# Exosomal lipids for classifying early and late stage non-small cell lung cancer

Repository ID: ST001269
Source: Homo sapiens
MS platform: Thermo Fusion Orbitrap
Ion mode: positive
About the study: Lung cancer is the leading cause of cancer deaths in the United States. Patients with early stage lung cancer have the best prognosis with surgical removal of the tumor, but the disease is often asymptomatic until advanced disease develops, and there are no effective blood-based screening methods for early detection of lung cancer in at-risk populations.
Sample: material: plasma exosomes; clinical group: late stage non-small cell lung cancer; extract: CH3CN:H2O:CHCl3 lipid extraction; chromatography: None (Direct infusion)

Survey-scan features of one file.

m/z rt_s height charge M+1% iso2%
902.817 171 7.3e5 - - -
824.770 171 5.9e5 - - -
205.159 171 3.0e5 - - -
209.154 171 2.3e5 - - -
811.669 171 1.4e5 - - -
259.190 171 1.4e5 - - -
551.381 171 1.3e5 - - -
834.754 171 1.2e5 - - -
474.291 171 1.2e5 - - -
316.321 176 1.1e6 1 20 -
564.359 176 4.6e5 - - -
665.461 176 2.6e5 - - -
291.136 176 2.4e5 - - -
844.739 176 1.6e5 - - -
330.300 176 1.5e5 - - -
641.606 176 1.4e5 - - -
473.399 176 1.4e5 - - -
391.230 176 1.3e5 - - -
299.162 176 1.3e5 - - -
271.274 176 1.3e5 - - -
551.632 176 1.3e5 - - -
286.201 176 1.2e5 - - -
217.084 176 1.1e5 - - -
537.169 176 1.1e5 - - -
199.169 176 9.6e4 - - -
244.263 182 3.3e6 1 13 -
764.574 182 1.8e6 1 51 10
272.295 182 1.2e6 1 15 -
750.559 182 8.1e5 1 57 -
520.333 182 7.1e5 - - -
778.590 182 5.3e5 1 56 -
736.543 182 4.6e5 - - -
304.285 182 3.5e5 - - -
792.605 182 3.3e5 1 61 -
220.182 182 2.6e5 - - -
193.159 182 2.5e5 - - -
578.514 182 2.3e5 - - -
237.185 182 2.1e5 - - -
680.634 182 2.1e5 1 46 -
352.160 182 1.9e5 - - -
440.410 182 1.9e5 - - -
1000.788 182 1.9e5 - - -
223.169 182 1.7e5 - - -
459.416 182 1.7e5 - - -
332.316 182 1.6e5 - - -
202.180 182 1.5e5 - - -
289.177 182 1.4e5 - - -
354.337 182 1.3e5 - - -
905.757 182 1.3e5 - - -
301.214 182 1.3e5 - - -
386.326 182 1.3e5 - - -
256.300 182 1.2e5 - - -
280.097 182 1.1e5 - - -
219.174 187 1.0e7 - - -
193.122 187 6.8e6 1 13 -
221.154 187 5.5e6 1 15 -
195.102 187 4.9e6 1 10 -
279.232 187 3.4e6 1 18 -
235.169 187 2.8e6 1 14 -
249.185 187 1.2e6 1 13 -
209.117 187 1.0e6 - - -
277.216 187 9.8e5 - - -
331.224 187 7.3e5 - - -
179.107 187 6.9e5 - - -
255.159 187 6.7e5 - - -
529.462 187 6.6e5 1 39 -
289.293 187 5.9e5 - - -
299.185 187 5.9e5 - - -
283.190 187 5.7e5 - - -
225.112 187 5.5e5 - - -
239.128 187 5.4e5 - - -
217.159 187 5.4e5 - - -
271.154 187 5.2e5 - - -
267.159 187 4.4e5 - - -
369.384 187 3.9e5 - - -
223.133 187 3.9e5 - - -
180.138 187 3.9e5 - - -
251.201 187 3.8e5 - - -
269.175 187 3.8e5 - - -
237.148 187 3.7e5 - - -
269.138 187 3.6e5 - - -
303.193 187 3.6e5 - - -
241.143 187 3.5e5 - - -
349.178 187 3.5e5 - - -
173.449 187 3.3e5 - - -
267.195 187 3.1e5 - - -
411.431 187 3.1e5 - - -
253.180 187 3.1e5 - - -
313.201 187 3.0e5 - - -
207.174 187 2.8e5 - - -
285.170 187 2.8e5 - - -
265.180 187 2.6e5 - - -
236.177 187 2.6e5 - - -
560.328 187 2.6e5 - - -
191.107 187 2.5e5 - - -
311.222 187 2.5e5 - - -
608.385 187 2.4e5 - - -
295.190 187 2.3e5 - - -
203.143 187 2.3e5 - - -
317.209 187 2.3e5 - - -
233.154 187 2.1e5 - - -
342.264 187 1.9e5 - - -
309.206 187 1.9e5 - - -
186.222 187 1.9e5 - - -
275.162 187 1.9e5 - - -
340.285 187 1.9e5 - - -
329.196 187 1.8e5 - - -
341.232 187 1.8e5 - - -
227.164 187 1.7e5 - - -
309.242 187 1.7e5 - - -
265.216 187 1.6e5 - - -
384.311 187 1.6e5 - - -
293.211 187 1.6e5 - - -
255.123 187 1.6e5 - - -
283.154 187 1.5e5 - - -
695.499 187 1.4e5 - - -
343.212 187 1.4e5 - - -
211.096 187 1.4e5 - - -
286.310 187 1.3e5 - - -
414.321 187 1.3e5 - - -
302.269 187 1.3e5 - - -
189.164 187 1.3e5 - - -
692.406 187 1.3e5 - - -
518.317 187 1.1e5 - - -
356.280 187 1.1e5 - - -
564.499 187 1.0e5 - - -
204.089 204 1.2e4 1 9 -
200.062 204 1.1e3 - - -
206.109 204 7.0e2 - - -
202.078 210 6.1e5 1 18 2
204.093 210 8.1e3 1 17 -
201.070 210 2.6e3 - - -
219.080 210 5.8e2 - - -
202.078 216 6.1e5 1 18 2
215.073 216 1.7e3 1 24 -
205.101 216 1.0e3 - - -
190.065 216 9.4e2 - - -
202.083 221 3.7e2 - - -
201.082 221 3.0e2 - - -
189.070 227 4.1e3 - - -
200.062 227 6.0e2 - - -
191.086 227 2.5e2 - - -
202.078 233 6.0e5 1 18 2
192.093 233 8.8e2 - - -
202.079 239 3.9e3 - - -
202.080 239 1.5e3 - - -
202.079 245 2.0e3 - - -
590.426 262 1.2e6 1 30 -
546.400 262 1.2e6 1 32 -
634.453 262 1.1e6 1 29 -
353.136 262 1.1e6 - - -
502.374 262 9.6e5 1 29 -
419.316 262 9.3e5 1 31 -
902.815 262 8.3e5 - - -
384.217 262 6.8e5 - - -
393.201 262 6.8e5 - - -
458.348 262 6.8e5 - - -
427.378 262 6.5e5 - - -
284.295 262 6.3e5 - - -
391.284 262 6.0e5 - - -
485.204 262 4.9e5 - - -
444.405 262 4.9e5 - - -
217.105 262 4.7e5 - - -
371.219 262 4.1e5 - - -
598.314 262 3.4e5 - - -
487.201 262 3.0e5 - - -
414.321 262 2.9e5 - - -
371.147 262 2.7e5 - - -
449.360 262 2.7e5 - - -
463.222 262 2.6e5 - - -
402.228 262 2.5e5 - - -
480.249 262 2.4e5 - - -
256.263 262 2.3e5 - - -
388.342 262 2.2e5 - - -
253.180 262 2.1e5 - - -
441.298 262 2.1e5 - - -
399.251 262 2.0e5 - - -
681.420 262 2.0e5 - - -
371.316 262 1.9e5 - - -
767.534 262 1.9e5 - - -
433.331 262 1.8e5 - - -
239.149 267 4.1e6 1 9 -
300.202 267 3.6e6 1 11 -
256.175 267 2.8e6 1 8 -
195.123 267 2.3e6 - - -
874.786 267 1.9e6 - - -
647.459 267 1.5e6 1 47 10
824.770 267 1.0e6 - - -
900.801 267 8.8e5 - - -
283.175 267 8.7e5 - - -
272.258 267 6.7e5 - - -
300.290 267 6.0e5 - - -
301.211 267 5.8e5 - - -
404.329 267 5.7e5 - - -
261.131 267 4.6e5 - - -
432.360 267 4.1e5 - - -
284.331 267 3.7e5 - - -
366.277 267 2.7e5 - - -
394.308 267 2.3e5 - - -
305.157 267 2.2e5 - - -
